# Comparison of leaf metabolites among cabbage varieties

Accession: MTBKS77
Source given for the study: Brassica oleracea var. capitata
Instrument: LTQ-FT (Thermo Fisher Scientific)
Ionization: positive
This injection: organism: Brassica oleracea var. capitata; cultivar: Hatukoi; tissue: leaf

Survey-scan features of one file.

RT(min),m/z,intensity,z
37.58,389.111,8.3e3,-
37.58,710.500,7.6e3,-
37.61,850.544,4.8e4,-
37.61,664.491,1.4e4,-
37.64,702.474,8.3e3,-
37.64,253.088,8.1e3,-
37.67,315.093,1.4e4,-
37.67,224.185,1.4e4,-
37.67,834.408,9.5e3,-
37.71,708.435,1.1e4,-
37.71,267.236,1.1e4,-
37.74,811.903,1.3e4,-
37.77,376.287,1.1e4,-
37.81,381.035,3.7e4,-
37.84,1123.717,1.5e4,-
37.84,1101.766,8.9e3,1
37.84,850.496,8.0e3,-
37.87,382.029,2.7e4,-
37.87,308.000,1.8e4,-
37.87,810.437,1.7e4,-
37.87,540.603,1.1e4,-
37.91,780.554,1.3e4,-
37.91,345.282,9.1e3,-
37.94,610.273,1.8e4,-
37.94,595.471,1.4e4,-
37.94,575.503,1.0e4,-
37.94,640.286,1.0e4,-
37.94,727.328,9.2e3,-
37.94,1124.755,8.7e3,-
37.97,810.955,1.1e4,-
37.97,315.092,9.4e3,-
38.01,338.341,2.4e4,-
38.01,726.345,1.1e4,-
38.04,551.351,3.2e4,-
38.04,1118.648,2.8e4,-
38.04,818.914,1.8e4,-
38.07,726.471,7.6e3,-
38.11,376.042,5.8e4,-
38.11,266.232,4.1e4,-
38.11,746.505,1.4e4,-
38.11,696.468,1.1e4,-
38.14,599.409,2.2e4,-
38.14,249.206,1.8e4,-
38.14,315.093,1.5e4,-
38.14,545.943,1.4e4,-
38.14,608.267,1.1e4,-
38.14,850.526,9.1e3,-
38.14,1123.750,8.8e3,-
38.17,708.437,1.0e4,-
38.17,378.018,9.8e3,-
38.21,541.615,1.4e4,-
38.21,687.486,8.0e3,-
38.24,664.490,1.2e4,-
38.24,343.266,1.0e4,-
38.27,338.341,3.1e4,-
38.27,609.302,2.9e4,-
38.27,628.194,1.1e4,-
38.31,1119.766,1.0e4,-
38.34,609.238,9.1e3,-
38.37,612.289,1.1e4,-
38.37,640.286,8.2e3,-
38.41,810.399,5.7e4,-
38.41,449.266,1.8e4,-
38.41,812.418,9.9e3,-
38.44,266.232,4.3e4,-
38.44,380.037,2.1e4,-
38.44,1495.827,1.6e4,-
38.44,811.902,1.1e4,-
38.44,710.450,9.3e3,-
38.44,702.475,9.2e3,-
38.44,379.047,8.0e3,-
38.47,327.271,1.2e4,-
38.47,1124.614,1.0e4,-
38.47,610.306,9.1e3,-
38.51,599.503,1.1e4,-
38.51,657.265,9.3e3,-
38.54,338.341,2.9e4,-
38.54,378.018,1.0e4,-
38.54,377.046,1.0e4,-
38.57,1101.735,1.4e4,-
38.61,1317.753,1.2e4,-
38.61,223.480,8.4e3,-
38.64,381.035,3.7e4,-
38.64,382.029,2.7e4,-
38.64,1119.766,1.3e4,-
38.64,738.506,1.2e4,-
38.64,762.528,1.0e4,-
38.64,724.457,8.1e3,-
38.67,596.475,8.6e3,-
38.71,545.943,1.1e4,-
38.71,1218.774,9.7e3,-
38.74,1101.630,1.1e4,1
38.77,381.035,3.9e4,-
38.77,311.994,1.0e4,-
38.77,389.111,9.9e3,-
38.81,253.086,3.2e4,1
38.81,713.503,1.7e4,-
38.81,728.366,1.3e4,-
38.84,382.029,3.1e4,-
38.84,249.206,2.2e4,-
38.84,309.997,1.6e4,-
38.87,315.093,1.6e4,-
38.87,478.292,1.5e4,-
38.90,253.086,3.8e4,-
38.90,541.615,1.1e4,-
38.90,664.490,1.1e4,-
38.94,811.919,3.4e4,-
38.94,672.468,1.1e4,-
38.94,391.284,9.9e3,-
38.94,707.450,9.4e3,-
38.94,709.510,8.7e3,-
38.97,612.208,2.3e4,-
38.97,1495.830,1.8e4,-
38.97,834.504,1.3e4,-
39.00,338.341,5.1e4,1
39.00,726.473,1.2e4,-
39.00,726.493,1.0e4,-
39.00,740.522,8.0e3,-
39.04,308.000,2.7e4,-
39.04,1146.755,1.6e4,-
39.04,598.491,1.2e4,-
39.04,546.278,1.2e4,-
39.04,540.593,1.1e4,-
39.07,573.465,8.2e3,-
39.10,480.157,1.3e4,-
39.10,818.396,9.7e3,-
39.16,266.232,4.5e4,-
39.16,628.194,7.8e3,-
39.20,712.488,1.4e4,-
39.20,608.267,1.4e4,-
39.20,686.454,9.0e3,-
39.23,520.339,4.0e4,-
39.23,811.402,2.2e4,-
39.23,811.875,1.0e4,-
39.23,1118.793,8.5e3,-
39.26,309.997,1.8e4,-
39.26,810.938,1.4e4,2
39.26,341.250,1.2e4,-
39.26,540.928,9.8e3,-
39.26,810.955,9.4e3,-
39.26,740.522,9.0e3,-
39.29,551.853,2.2e4,-
39.29,315.093,1.3e4,-
39.29,780.554,1.1e4,-
39.29,685.496,1.1e4,-
39.29,540.603,8.8e3,-
39.33,1123.717,1.4e4,-
39.33,1317.751,1.1e4,-
39.33,345.282,1.0e4,-
39.36,834.522,5.1e4,-
39.36,1120.646,9.3e3,-
39.36,836.522,8.1e3,-
39.39,463.130,1.5e4,-
39.42,253.086,2.8e4,-
39.46,266.232,3.7e4,-
39.46,389.112,1.5e4,-
39.46,710.471,1.2e4,-
39.49,478.292,4.4e4,-
39.49,382.029,2.7e4,-
39.49,835.519,1.9e4,-
39.49,728.510,1.1e4,-
39.49,379.046,1.1e4,-
39.49,702.523,9.0e3,-
39.52,1101.634,1.3e4,-
39.52,198.185,9.0e3,-
39.55,696.468,1.4e4,-
39.55,1147.757,1.0e4,-
39.55,1101.767,9.8e3,-
39.59,724.457,9.9e3,-
39.59,469.339,9.1e3,-
39.62,851.548,2.5e4,-
39.62,223.478,1.1e4,-
39.62,843.454,9.6e3,-
39.65,381.035,4.6e4,-
39.65,710.469,1.3e4,-
39.69,849.549,1.6e4,-
39.69,834.475,1.1e4,-
39.69,707.449,9.1e3,-
39.69,702.474,8.4e3,-
39.72,376.287,1.1e4,-
39.72,708.437,9.6e3,-
39.72,712.467,9.0e3,-
39.75,308.000,2.5e4,-
39.75,780.555,1.1e4,-
39.75,1118.793,1.0e4,-
39.75,810.956,9.3e3,-
39.75,747.519,8.6e3,-
39.78,709.467,1.6e4,-
39.78,378.018,1.2e4,-
39.78,1318.755,8.7e3,-
39.82,249.206,1.7e4,-
39.82,811.903,1.4e4,-
39.82,714.506,1.2e4,-
39.85,716.523,1.6e4,-
39.85,224.185,1.2e4,-
39.85,850.494,7.8e3,-
39.88,382.029,2.5e4,-
39.88,1118.764,1.5e4,-
39.88,812.421,1.1e4,-
39.91,266.232,3.9e4,-
